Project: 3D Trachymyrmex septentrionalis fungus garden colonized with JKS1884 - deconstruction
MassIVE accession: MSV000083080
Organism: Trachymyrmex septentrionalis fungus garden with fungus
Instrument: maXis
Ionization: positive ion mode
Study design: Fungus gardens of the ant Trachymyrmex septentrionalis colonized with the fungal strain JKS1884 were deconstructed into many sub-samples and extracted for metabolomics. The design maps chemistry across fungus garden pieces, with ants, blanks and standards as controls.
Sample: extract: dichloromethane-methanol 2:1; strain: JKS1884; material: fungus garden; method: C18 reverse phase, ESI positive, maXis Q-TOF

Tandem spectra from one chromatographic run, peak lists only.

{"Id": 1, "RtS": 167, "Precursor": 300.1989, "ms2": {"123.1171": 14, "126.0479": 6, "142.0866": 8, "144.1022": 100, "145.0477": 9, "149.0984": 6, "159.0640": 10, "191.1064": 9, "202.1075": 42, "216.1237": 37, "217.1290": 6, "227.1442": 10, "245.1483": 25, "298.3445": 7}}

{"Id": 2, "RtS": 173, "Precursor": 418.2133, "ms2": {"144.1029": 17, "202.1078": 27, "213.1249": 28, "220.1104": 16, "233.1382": 13, "248.1131": 31, "258.0872": 100, "259.0901": 31, "261.1315": 11, "262.0804": 18, "262.1264": 27, "279.1445": 18, "376.1993": 22, "413.1683": 25}}

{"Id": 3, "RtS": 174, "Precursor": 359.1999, "ms2": {"110.0732": 56, "116.0720": 28, "130.0879": 14, "166.0607": 100, "213.1228": 36, "220.1078": 43, "221.1389": 14, "233.1399": 37, "261.1329": 54, "262.1379": 15, "267.1433": 43, "279.1451": 37, "295.1385": 88, "296.1410": 14}}

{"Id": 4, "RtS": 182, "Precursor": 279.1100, "ms2": {"144.0446": 4, "236.0558": 100, "237.0595": 15, "279.1097": 64}}

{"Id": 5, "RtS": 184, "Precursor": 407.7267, "ms2": {"110.0710": 8, "152.1069": 12, "166.0509": 23, "204.0673": 9, "213.1235": 45, "220.1095": 14, "232.0961": 21, "233.1414": 15, "261.1351": 30, "267.1412": 10, "279.1456": 9, "295.1408": 26, "376.1976": 100, "377.2033": 11}}

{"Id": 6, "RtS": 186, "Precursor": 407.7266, "ms2": {"152.1082": 23, "166.0504": 100, "167.0546": 10, "204.0656": 9, "213.1243": 5, "232.0584": 5, "249.0839": 10, "277.0811": 5, "345.1449": 11, "346.1471": 4, "376.1993": 5}}

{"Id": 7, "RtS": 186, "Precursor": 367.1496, "ms2": {"151.0384": 5, "178.0477": 8, "190.0489": 12, "208.0605": 100, "209.0647": 10, "218.0452": 12}}

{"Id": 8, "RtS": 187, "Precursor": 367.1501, "ms2": {"107.0863": 5, "124.0756": 5, "151.0365": 5, "166.0589": 9, "178.0506": 9, "178.0881": 6, "190.0497": 28, "191.0568": 5, "207.1107": 6, "208.0604": 100, "209.0600": 7, "210.0657": 6, "218.0486": 13, "234.1089": 10}}

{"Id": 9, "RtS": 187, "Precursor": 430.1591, "ms2": {"220.1009": 6, "245.1173": 5, "271.0683": 6, "272.0502": 12, "299.0589": 5, "300.0442": 11, "301.0511": 5, "317.0730": 100, "318.0753": 12, "430.1595": 18}}

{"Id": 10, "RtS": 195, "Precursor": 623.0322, "ms2": {"289.9426": 8, "331.9544": 11, "351.9601": 10, "393.9706": 21, "413.9768": 14, "415.9720": 15, "455.9875": 22, "457.9854": 5, "475.9939": 26, "477.9897": 40, "540.0058": 100, "541.0091": 12, "558.0177": 34, "623.0322": 96}}

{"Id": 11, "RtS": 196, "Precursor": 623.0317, "ms2": {"289.9432": 7, "331.9530": 12, "351.9591": 8, "393.9698": 23, "413.9766": 15, "415.9732": 14, "455.9875": 20, "457.9832": 7, "475.9934": 22, "477.9895": 40, "540.0063": 100, "541.0091": 11, "558.0173": 35, "623.0326": 90}}

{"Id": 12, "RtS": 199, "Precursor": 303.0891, "ms2": {"164.0265": 23, "217.0531": 23, "221.1084": 20, "222.1152": 17, "230.0601": 41, "235.0861": 51, "244.0517": 29, "249.1017": 45, "250.1101": 100, "251.1137": 25, "257.0829": 22, "270.0558": 55, "272.0507": 23, "285.0792": 27}}

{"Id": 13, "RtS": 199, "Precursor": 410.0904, "ms2": {"178.0503": 68, "192.0675": 18, "213.0553": 22, "234.1115": 100, "241.0475": 10, "245.0274": 28, "270.0204": 44, "271.0377": 27, "273.0222": 83, "289.0197": 28, "303.0316": 14, "314.0493": 12, "360.0526": 81, "361.0590": 17}}

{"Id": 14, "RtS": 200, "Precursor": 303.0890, "ms2": {"164.0265": 21, "217.0526": 17, "221.1071": 18, "222.1150": 24, "230.0604": 42, "235.0865": 54, "244.0530": 34, "249.1023": 48, "250.1097": 100, "251.1138": 19, "257.0830": 26, "270.0544": 52, "272.0500": 25, "285.0791": 27}}

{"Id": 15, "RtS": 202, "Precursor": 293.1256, "ms2": {"236.0555": 100, "237.0590": 15, "293.1251": 56}}

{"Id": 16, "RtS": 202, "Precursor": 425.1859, "ms2": {"262.0851": 8, "271.0896": 10, "290.1173": 100, "291.1202": 8, "299.1229": 73, "300.1256": 6, "425.1860": 41}}

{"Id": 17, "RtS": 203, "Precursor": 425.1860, "ms2": {"262.0850": 8, "271.0903": 11, "290.1176": 100, "291.1200": 7, "299.1233": 70, "300.1266": 5, "396.6506": 4, "425.1867": 41}}

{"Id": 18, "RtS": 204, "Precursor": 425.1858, "ms2": {"262.0834": 16, "271.0917": 13, "271.1432": 22, "282.0900": 5, "290.1176": 100, "290.2603": 5, "291.1252": 7, "293.1187": 8, "299.1235": 67, "301.1222": 5, "423.2220": 4, "425.1848": 19}}

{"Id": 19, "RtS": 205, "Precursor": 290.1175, "ms2": {"233.0475": 12, "236.0560": 100, "237.0624": 5, "242.0536": 19, "262.0833": 11, "271.0872": 7, "290.1166": 10}}

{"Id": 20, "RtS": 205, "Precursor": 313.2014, "ms2": {"96.0824": 8, "100.1138": 73, "146.1182": 100, "160.1122": 9, "172.0392": 11, "178.1591": 12, "188.1443": 11, "190.0497": 11, "200.1432": 13, "226.0862": 8, "254.1167": 12, "291.1115": 11, "309.1222": 45, "310.1253": 8}}

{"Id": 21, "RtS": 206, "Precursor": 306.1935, "ms2": {"96.0845": 39, "100.1142": 21, "132.1030": 83, "146.1175": 65, "172.0414": 22, "180.0898": 25, "190.0470": 23, "200.1450": 25, "254.1180": 25, "266.1181": 100, "267.1184": 32, "280.1339": 30, "284.1293": 35, "291.1124": 39}}

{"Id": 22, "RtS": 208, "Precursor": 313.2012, "ms2": {"100.1137": 62, "146.1184": 100, "147.1205": 10, "178.1586": 11, "185.0735": 10, "188.1423": 12, "190.0489": 12, "200.1436": 14, "213.0652": 14, "226.0854": 11, "254.1183": 12, "291.1138": 10, "309.1232": 38, "310.1233": 9}}

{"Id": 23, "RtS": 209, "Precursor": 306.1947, "ms2": {"96.0828": 86, "100.1134": 29, "132.1017": 59, "146.1182": 30, "172.0385": 37, "180.0912": 25, "190.0545": 20, "226.0847": 21, "254.1146": 25, "266.1169": 100, "280.1341": 31, "284.1292": 48, "291.1090": 33, "293.1274": 26}}

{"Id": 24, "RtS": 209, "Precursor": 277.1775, "ms2": {"107.0880": 4, "123.0444": 10, "137.0982": 3, "144.0133": 3, "166.0507": 56, "178.0497": 69, "185.0567": 4, "192.0687": 4, "203.0719": 6, "219.0583": 4, "233.1211": 3, "234.1122": 44, "275.1682": 3, "277.1765": 100}}

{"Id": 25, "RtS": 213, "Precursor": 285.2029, "ms2": {"109.1064": 5, "145.1021": 6, "167.0631": 7, "173.1109": 5, "174.1425": 6, "185.0719": 100, "186.0779": 7, "194.0720": 6, "202.1072": 12, "213.0648": 12, "213.1304": 6, "234.1070": 5, "256.1324": 7, "285.2032": 45}}

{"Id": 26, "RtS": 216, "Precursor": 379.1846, "ms2": {"166.0516": 14, "178.0506": 24, "220.0629": 5, "220.0974": 100, "221.0995": 11, "222.0782": 4, "234.1125": 33, "235.1188": 8}}

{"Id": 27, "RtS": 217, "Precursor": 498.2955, "ms2": {"142.0843": 5, "373.1884": 4, "391.1963": 7, "395.2014": 9, "409.2023": 5, "410.2119": 4, "449.2427": 100, "450.2435": 28, "467.2550": 61, "468.2564": 25, "469.2572": 5, "498.2972": 38}}

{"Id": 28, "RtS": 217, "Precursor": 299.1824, "ms2": {"122.0689": 8, "132.1092": 9, "135.0796": 9, "140.0830": 15, "156.0771": 9, "163.0738": 9, "172.0405": 11, "181.0875": 9, "182.1574": 9, "210.0845": 16, "228.0971": 13, "236.0681": 8, "255.1673": 10, "299.1821": 100}}

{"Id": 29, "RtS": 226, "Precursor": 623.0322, "ms2": {"289.9430": 9, "331.9532": 11, "351.9606": 8, "393.9696": 24, "413.9768": 15, "415.9720": 15, "455.9882": 22, "457.9827": 8, "475.9926": 25, "477.9889": 39, "540.0054": 100, "541.0087": 12, "558.0161": 36, "623.0320": 92}}

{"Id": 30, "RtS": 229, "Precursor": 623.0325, "ms2": {"289.9448": 6, "331.9534": 11, "351.9600": 8, "393.9698": 23, "413.9766": 14, "415.9719": 14, "455.9871": 20, "457.9821": 7, "475.9928": 22, "477.9886": 38, "540.0065": 95, "541.0078": 12, "558.0172": 33, "623.0319": 100}}

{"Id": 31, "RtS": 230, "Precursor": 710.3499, "ms2": {"213.1221": 26, "220.0470": 6, "220.0959": 58, "248.0917": 100, "249.1099": 7, "333.1873": 7, "357.1575": 13, "385.1505": 78, "386.1660": 20, "415.1817": 10, "417.1587": 7, "432.2362": 8, "498.2363": 27, "499.2191": 9}}

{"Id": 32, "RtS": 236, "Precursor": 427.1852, "ms2": {"178.0504": 44, "192.0661": 15, "234.1122": 100, "235.1158": 14, "266.0793": 34, "267.0850": 8}}

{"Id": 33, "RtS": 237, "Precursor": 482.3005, "ms2": {"162.1276": 7, "190.1588": 8, "375.2049": 14, "379.1999": 5, "393.2167": 13, "394.2236": 5, "433.2475": 91, "434.2525": 31, "451.2583": 100, "452.2623": 32, "453.2654": 5, "482.3013": 46}}

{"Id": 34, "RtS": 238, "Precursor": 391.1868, "ms2": {"166.0520": 5, "178.0499": 55, "192.0643": 16, "232.0942": 7, "234.1121": 100, "235.1143": 7, "389.2484": 4}}

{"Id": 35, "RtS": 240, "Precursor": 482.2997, "ms2": {"159.1169": 6, "188.1494": 6, "190.1595": 9, "219.1194": 5, "278.1111": 6, "300.0866": 5, "347.2072": 6, "393.2176": 13, "433.2482": 100, "434.2485": 34, "451.2570": 75, "452.2672": 26, "453.2737": 6, "482.3040": 36}}

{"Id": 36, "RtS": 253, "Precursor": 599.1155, "ms2": {"128.1420": 6, "147.0491": 9, "230.1591": 6, "279.0243": 13, "280.0281": 5, "285.2136": 5, "287.0534": 6, "291.1530": 6, "311.0509": 100, "312.0532": 18, "375.2092": 5, "383.0856": 4, "409.0827": 4, "542.2525": 9}}

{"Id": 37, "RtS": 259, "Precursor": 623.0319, "ms2": {"289.9429": 10, "331.9527": 13, "351.9597": 9, "393.9693": 25, "413.9766": 16, "415.9711": 13, "455.9874": 23, "457.9815": 6, "475.9926": 24, "477.9884": 42, "540.0051": 100, "541.0087": 11, "558.0153": 34, "623.0309": 90}}

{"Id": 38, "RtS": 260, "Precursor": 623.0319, "ms2": {"289.9434": 7, "331.9534": 13, "351.9601": 10, "393.9699": 25, "413.9765": 15, "415.9715": 13, "455.9876": 23, "457.9821": 8, "475.9937": 23, "477.9891": 38, "540.0053": 100, "541.0070": 13, "558.0151": 36, "623.0315": 93}}

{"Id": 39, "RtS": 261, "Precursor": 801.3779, "ms2": {"222.0770": 7, "295.2176": 8, "299.1638": 7, "351.2182": 7, "387.1968": 11, "393.2050": 13, "469.2972": 20, "470.2971": 9, "471.3096": 6, "484.2926": 7, "506.2950": 6, "516.2524": 12, "579.3048": 7, "801.3797": 100}}

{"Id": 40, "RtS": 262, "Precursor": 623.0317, "ms2": {"289.9429": 6, "331.9533": 11, "351.9600": 8, "393.9702": 18, "413.9763": 15, "415.9708": 11, "455.9863": 18, "457.9832": 5, "475.9927": 20, "477.9886": 33, "540.0047": 97, "541.0061": 12, "558.0164": 30, "623.0316": 100}}

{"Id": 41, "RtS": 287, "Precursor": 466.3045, "ms2": {"126.0881": 6, "190.1603": 10, "197.1322": 8, "202.1044": 6, "205.1136": 7, "238.1044": 7, "407.1884": 7, "417.2520": 67, "418.2630": 17, "427.1996": 8, "435.2620": 100, "436.2729": 16, "437.2792": 6, "466.3057": 33}}

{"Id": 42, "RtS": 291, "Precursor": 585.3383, "ms2": {"102.0914": 8, "123.1183": 5, "159.0664": 20, "202.1082": 13, "216.1231": 100, "217.1262": 14, "242.1411": 7, "298.1960": 5, "324.2114": 5, "371.2167": 13, "372.2158": 7, "558.0162": 6, "585.3383": 18}}

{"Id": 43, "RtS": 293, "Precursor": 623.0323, "ms2": {"289.9420": 6, "331.9538": 12, "351.9605": 8, "393.9703": 22, "413.9771": 13, "415.9722": 12, "455.9868": 19, "457.9814": 6, "475.9934": 20, "477.9899": 36, "540.0064": 100, "541.0087": 10, "558.0162": 31, "623.0319": 88}}

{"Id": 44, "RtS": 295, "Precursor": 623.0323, "ms2": {"289.9435": 7, "331.9534": 13, "351.9590": 9, "393.9705": 25, "413.9766": 18, "415.9719": 15, "455.9873": 19, "457.9837": 6, "475.9938": 23, "477.9891": 41, "540.0056": 100, "541.0097": 12, "558.0176": 36, "623.0317": 94}}

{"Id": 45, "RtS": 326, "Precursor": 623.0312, "ms2": {"331.9529": 13, "351.9584": 11, "353.9563": 6, "393.9701": 25, "413.9757": 15, "415.9720": 13, "455.9874": 21, "457.9806": 7, "475.9929": 22, "477.9881": 39, "540.0057": 100, "541.0085": 12, "558.0159": 36, "623.0319": 89}}

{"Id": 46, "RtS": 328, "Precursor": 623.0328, "ms2": {"289.9426": 7, "331.9526": 12, "351.9578": 9, "393.9699": 21, "413.9760": 17, "415.9724": 14, "455.9861": 21, "457.9852": 6, "475.9927": 24, "477.9878": 40, "540.0052": 100, "541.0084": 13, "558.0176": 33, "623.0320": 98}}

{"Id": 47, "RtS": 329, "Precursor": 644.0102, "ms2": {"270.2746": 4, "282.2763": 9, "300.2896": 15, "318.3001": 47, "319.3047": 9, "331.1826": 11, "335.2173": 100, "336.2232": 12, "337.2307": 7}}

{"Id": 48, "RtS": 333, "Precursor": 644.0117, "ms2": {"135.0813": 6, "139.1151": 6, "165.1707": 7, "261.9732": 6, "318.2939": 8, "331.1892": 100, "332.1931": 27, "333.2042": 25, "335.2189": 52, "336.2309": 6, "352.2168": 7, "379.2032": 6, "602.0152": 14, "644.0059": 20}}

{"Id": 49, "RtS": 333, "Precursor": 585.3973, "ms2": {"106.0802": 3, "123.1170": 3, "193.1222": 5, "215.1781": 6, "239.1585": 5, "256.0691": 3, "268.1505": 3, "292.1852": 3, "369.1694": 3, "369.2249": 48, "370.2286": 14, "482.3777": 3, "558.0242": 3, "585.3940": 100}}

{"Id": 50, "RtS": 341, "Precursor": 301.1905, "ms2": {"199.1226": 28, "200.1297": 20, "212.1304": 11, "213.1369": 8, "227.1182": 32, "228.1242": 6, "240.1270": 9, "255.1860": 6, "256.1935": 7, "258.1364": 17, "264.2712": 8, "282.2795": 8, "283.1770": 8, "301.1906": 100}}

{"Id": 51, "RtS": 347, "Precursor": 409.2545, "ms2": {"113.0231": 7, "156.0420": 17, "169.0468": 85, "183.0623": 13, "197.0845": 9, "225.1040": 23, "265.1406": 8, "269.1295": 9, "280.1622": 42, "281.1339": 100, "282.1370": 13, "282.1669": 8, "321.1656": 17, "322.1745": 9}}

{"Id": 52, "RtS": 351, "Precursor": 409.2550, "ms2": {"96.0202": 5, "113.0256": 6, "139.0361": 6, "147.1156": 5, "156.0376": 7, "169.0485": 13, "281.1346": 100, "282.1380": 19, "409.2534": 5}}

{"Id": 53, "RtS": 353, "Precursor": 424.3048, "ms2": {"124.0408": 79, "125.0434": 10, "140.0360": 4, "159.1138": 3, "424.3050": 100}}

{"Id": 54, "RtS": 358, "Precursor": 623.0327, "ms2": {"289.9408": 6, "331.9528": 9, "351.9603": 7, "393.9716": 22, "413.9766": 12, "415.9718": 15, "455.9867": 20, "457.9821": 7, "475.9911": 21, "477.9893": 40, "540.0051": 100, "541.0068": 13, "558.0161": 30, "623.0314": 98}}

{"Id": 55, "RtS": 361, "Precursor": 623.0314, "ms2": {"289.9425": 9, "331.9543": 12, "351.9597": 8, "393.9702": 18, "413.9763": 14, "415.9728": 13, "455.9889": 20, "457.9803": 7, "475.9945": 21, "477.9874": 35, "540.0061": 100, "541.0079": 11, "558.0173": 32, "623.0324": 85}}

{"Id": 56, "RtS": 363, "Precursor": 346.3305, "ms2": {"95.0705": 9, "111.0826": 10, "268.2992": 9, "280.2966": 27, "282.3185": 17, "292.3005": 40, "293.2791": 7, "293.3093": 6, "298.3099": 30, "299.3119": 9, "310.3089": 100, "311.3093": 15, "328.3164": 14, "346.3296": 28}}

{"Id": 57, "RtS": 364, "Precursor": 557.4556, "ms2": {"95.0868": 9, "105.0717": 10, "119.0862": 11, "147.1183": 8, "161.1328": 12, "175.1486": 13, "187.1471": 11, "189.1653": 9, "303.2316": 9, "317.2470": 12, "401.3418": 8, "521.4315": 9, "539.4456": 12, "557.4548": 100}}

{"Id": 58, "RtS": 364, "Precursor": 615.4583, "ms2": {"301.2138": 16, "319.2235": 100, "320.2275": 21}}

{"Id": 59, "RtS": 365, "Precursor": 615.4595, "ms2": {"301.2120": 18, "319.2237": 100, "320.2285": 19}}

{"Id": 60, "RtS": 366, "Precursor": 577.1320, "ms2": {"290.0578": 9, "411.0887": 23, "412.0954": 46, "413.1015": 20, "414.1098": 9, "439.0794": 48, "440.0879": 34, "441.0937": 13, "467.0806": 24, "471.1045": 16, "499.1037": 21, "527.0977": 100, "528.0975": 26, "529.1022": 9}}

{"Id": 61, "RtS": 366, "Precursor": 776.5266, "ms2": {"184.0764": 3, "277.2239": 3, "319.2185": 3, "333.1994": 2, "349.2277": 2, "353.1909": 2, "463.2803": 2, "464.2902": 2, "465.2970": 5, "467.3035": 3, "479.3182": 2, "481.2933": 2, "483.3140": 2, "776.5281": 100}}

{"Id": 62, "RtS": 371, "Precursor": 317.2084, "ms2": {"103.0576": 13, "110.0971": 7, "135.1205": 7, "173.0888": 7, "184.0999": 6, "211.1484": 9, "215.1435": 7, "225.0456": 6, "261.1405": 9, "275.1562": 7, "276.2276": 6, "315.2262": 7, "315.3063": 6, "317.2072": 100}}

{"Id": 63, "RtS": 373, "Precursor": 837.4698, "ms2": {"197.1315": 6, "257.1101": 7, "271.1284": 100, "272.1336": 13, "284.1624": 15, "328.1798": 6, "356.2186": 7, "369.2099": 11, "370.1981": 8, "377.3207": 26, "384.2112": 63, "385.2144": 13, "469.2652": 32, "470.2685": 15}}

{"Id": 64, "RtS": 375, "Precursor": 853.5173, "ms2": {"256.1297": 28, "296.1964": 32, "355.1979": 57, "381.2514": 38, "440.2486": 84, "441.2532": 28, "442.2653": 18, "509.3098": 27, "612.4072": 100, "613.4103": 35, "653.3647": 50, "654.3652": 27, "724.3999": 20, "809.4518": 32}}

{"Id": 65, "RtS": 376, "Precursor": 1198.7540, "ms2": {"120.0808": 9, "166.0872": 5, "183.1526": 7, "211.1433": 7, "240.0961": 12, "257.1235": 10, "299.1699": 6, "317.2072": 5, "332.1593": 5, "368.1641": 6, "370.2051": 7, "498.2622": 6, "611.3463": 5, "1198.7515": 100}}

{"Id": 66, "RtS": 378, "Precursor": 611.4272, "ms2": {"183.1490": 49, "184.1544": 5, "201.1601": 20, "211.1444": 100, "212.1490": 11, "296.1973": 30, "310.2144": 8, "317.2077": 96, "318.2100": 18, "319.2162": 6, "324.2274": 72, "325.2338": 10, "381.2528": 15, "409.2813": 16}}

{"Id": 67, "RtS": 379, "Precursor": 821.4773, "ms2": {"142.0873": 9, "169.0984": 4, "257.1124": 8, "268.1643": 15, "271.1292": 100, "272.1297": 15, "353.2201": 11, "356.2174": 14, "357.2210": 5, "370.1983": 6, "384.2130": 67, "385.2122": 12, "469.2664": 40, "470.2722": 14}}

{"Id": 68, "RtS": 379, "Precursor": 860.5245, "ms2": {"256.1279": 20, "296.1953": 22, "355.1967": 51, "381.2500": 33, "440.2500": 100, "441.2510": 30, "442.2657": 24, "509.3070": 17, "568.3069": 16, "612.4078": 80, "613.4115": 24, "667.3777": 57, "738.4201": 17, "823.4700": 17}}

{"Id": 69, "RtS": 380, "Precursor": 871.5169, "ms2": {"184.0738": 14, "256.1292": 21, "296.1948": 25, "355.1969": 61, "356.2004": 17, "440.2527": 85, "441.2579": 15, "568.3051": 16, "634.3891": 100, "635.3967": 27, "648.4114": 12, "667.3807": 62, "668.3829": 24, "823.4789": 25}}

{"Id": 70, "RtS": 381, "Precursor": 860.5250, "ms2": {"256.1299": 21, "296.1949": 24, "355.1972": 41, "381.2477": 37, "440.2487": 92, "441.2517": 20, "509.3047": 19, "568.3086": 15, "626.4224": 100, "627.4256": 37, "653.3592": 53, "654.3663": 19, "724.3983": 24, "809.4516": 31}}

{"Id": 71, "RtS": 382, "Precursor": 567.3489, "ms2": {"101.0738": 15, "114.0932": 9, "142.0859": 26, "163.0682": 5, "214.1529": 4, "219.1275": 4, "242.1517": 11, "270.0902": 5, "270.1447": 100, "271.1533": 9, "341.2231": 10, "383.2339": 14, "384.2280": 9, "564.6488": 8}}

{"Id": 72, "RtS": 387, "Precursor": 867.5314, "ms2": {"296.1955": 26, "355.1959": 61, "381.2478": 38, "440.2492": 91, "441.2512": 21, "442.2632": 29, "454.2649": 23, "509.3091": 22, "626.4230": 100, "627.4261": 33, "667.3774": 68, "668.3795": 28, "738.4145": 21, "823.4668": 25}}

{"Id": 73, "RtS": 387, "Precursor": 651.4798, "ms2": {"166.0970": 8, "177.1248": 60, "178.1284": 6, "195.0988": 7, "195.1347": 9, "207.0995": 6, "319.2231": 8, "337.2340": 100, "338.2369": 18}}

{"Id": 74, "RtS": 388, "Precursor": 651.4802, "ms2": {"166.0957": 7, "177.1248": 85, "178.1283": 7, "195.1006": 6, "195.1366": 22, "207.0994": 22, "221.1172": 4, "319.2251": 13, "337.2341": 100, "338.2396": 21, "339.1918": 10, "353.1979": 4}}

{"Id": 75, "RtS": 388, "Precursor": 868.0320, "ms2": {"256.1285": 27, "296.1951": 30, "355.1997": 42, "381.2494": 33, "440.2486": 100, "441.2546": 35, "442.2621": 20, "454.2625": 45, "626.4221": 67, "627.4237": 30, "667.3774": 53, "669.3938": 18, "681.3897": 19, "823.4722": 22}}

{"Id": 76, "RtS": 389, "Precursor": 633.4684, "ms2": {"207.0990": 22, "317.2087": 8, "319.2237": 100, "320.2277": 19, "337.2326": 6}}

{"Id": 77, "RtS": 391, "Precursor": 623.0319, "ms2": {"289.9432": 6, "331.9558": 12, "351.9589": 9, "393.9700": 21, "413.9755": 13, "415.9713": 13, "455.9877": 20, "457.9837": 6, "475.9949": 22, "477.9897": 39, "540.0060": 100, "541.0082": 12, "558.0168": 31, "623.0321": 98}}

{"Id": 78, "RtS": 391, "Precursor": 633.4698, "ms2": {"207.0994": 17, "319.2235": 100, "320.2272": 19, "337.2357": 7, "341.2064": 8, "353.2006": 7, "371.2113": 4}}

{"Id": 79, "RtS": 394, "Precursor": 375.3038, "ms2": {"157.1014": 30, "195.1169": 38, "208.1266": 23, "209.1339": 37, "211.1483": 36, "221.1349": 15, "222.1405": 24, "223.1481": 35, "234.1405": 16, "235.1478": 66, "249.1643": 98, "250.1703": 100, "251.1764": 61, "375.3036": 98}}

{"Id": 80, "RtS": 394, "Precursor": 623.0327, "ms2": {"289.9431": 5, "331.9527": 12, "351.9605": 8, "393.9697": 23, "413.9759": 14, "415.9737": 13, "455.9882": 21, "475.9920": 26, "477.9890": 40, "478.9915": 5, "540.0062": 100, "541.0089": 13, "558.0171": 31, "623.0332": 99}}

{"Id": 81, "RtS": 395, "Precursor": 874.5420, "ms2": {"256.1299": 19, "296.1967": 16, "355.1962": 53, "381.2478": 31, "454.2663": 100, "455.2639": 22, "509.3073": 13, "582.3253": 17, "626.4216": 58, "627.4208": 23, "648.4042": 13, "681.3940": 31, "682.4001": 17, "837.4859": 11}}

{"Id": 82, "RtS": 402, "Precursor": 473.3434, "ms2": {"131.0896": 7, "133.1010": 6, "145.1007": 10, "161.1329": 7, "175.1196": 8, "175.1511": 14, "179.1096": 6, "211.1472": 7, "215.1375": 7, "229.1181": 6, "243.1367": 10, "273.1528": 7, "305.1574": 6, "473.3462": 100}}

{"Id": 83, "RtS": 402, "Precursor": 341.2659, "ms2": {"110.1032": 6, "138.1356": 5, "141.0865": 5, "187.1591": 8, "202.1027": 7, "211.1445": 7, "254.2873": 7, "282.3214": 11, "284.2691": 5, "325.3517": 6, "341.2642": 100}}

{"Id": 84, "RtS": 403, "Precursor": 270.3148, "ms2": {"105.0724": 10, "107.0868": 4, "109.0794": 3, "119.0871": 5, "124.0904": 4, "129.0647": 4, "130.0442": 4, "145.0479": 4, "149.1368": 5, "163.1512": 4, "215.1764": 3, "230.1305": 3, "245.1899": 3, "270.3144": 100}}

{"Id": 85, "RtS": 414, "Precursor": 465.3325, "ms2": {"135.1228": 5, "149.1422": 5, "186.1447": 5, "189.1093": 5, "193.0847": 6, "221.2274": 5, "226.1036": 5, "232.0961": 5, "234.1456": 7, "289.1924": 5, "301.2140": 5, "366.3109": 5, "463.2811": 9, "465.3287": 100}}

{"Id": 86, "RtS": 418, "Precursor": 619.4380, "ms2": {"289.9412": 6, "331.9551": 10, "351.9560": 7, "393.9708": 20, "413.9738": 18, "415.9709": 13, "455.9870": 23, "457.9828": 7, "475.9934": 18, "477.9877": 38, "540.0046": 100, "541.0072": 9, "558.0150": 27, "619.4379": 100}}

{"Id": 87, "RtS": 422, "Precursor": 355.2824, "ms2": {"100.1138": 6, "296.3313": 73, "297.3332": 18, "338.3763": 100, "339.3804": 22, "355.2801": 89}}

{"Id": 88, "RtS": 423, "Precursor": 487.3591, "ms2": {"119.0778": 4, "120.0789": 4, "131.0905": 5, "145.1017": 4, "163.0789": 5, "163.1140": 8, "195.0961": 4, "209.1561": 4, "211.0861": 6, "263.0480": 5, "263.1170": 4, "447.3056": 10, "485.3186": 7, "487.3578": 100}}

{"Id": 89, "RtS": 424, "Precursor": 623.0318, "ms2": {"289.9449": 9, "331.9526": 11, "351.9594": 8, "393.9706": 24, "413.9770": 14, "415.9720": 14, "455.9855": 19, "457.9833": 7, "475.9914": 24, "477.9884": 37, "540.0065": 100, "541.0076": 12, "558.0171": 33, "623.0320": 92}}

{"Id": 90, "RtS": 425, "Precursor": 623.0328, "ms2": {"289.9443": 8, "331.9534": 12, "351.9583": 8, "393.9692": 21, "413.9761": 14, "415.9742": 13, "455.9873": 20, "457.9819": 6, "475.9942": 23, "477.9897": 40, "540.0064": 100, "541.0099": 12, "558.0167": 35, "623.0327": 92}}

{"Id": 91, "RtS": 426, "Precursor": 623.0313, "ms2": {"289.9437": 7, "331.9545": 12, "351.9608": 7, "393.9711": 23, "413.9757": 13, "415.9737": 14, "455.9853": 18, "457.9831": 6, "475.9941": 22, "477.9882": 36, "540.0069": 95, "541.0110": 10, "558.0167": 33, "623.0325": 100}}
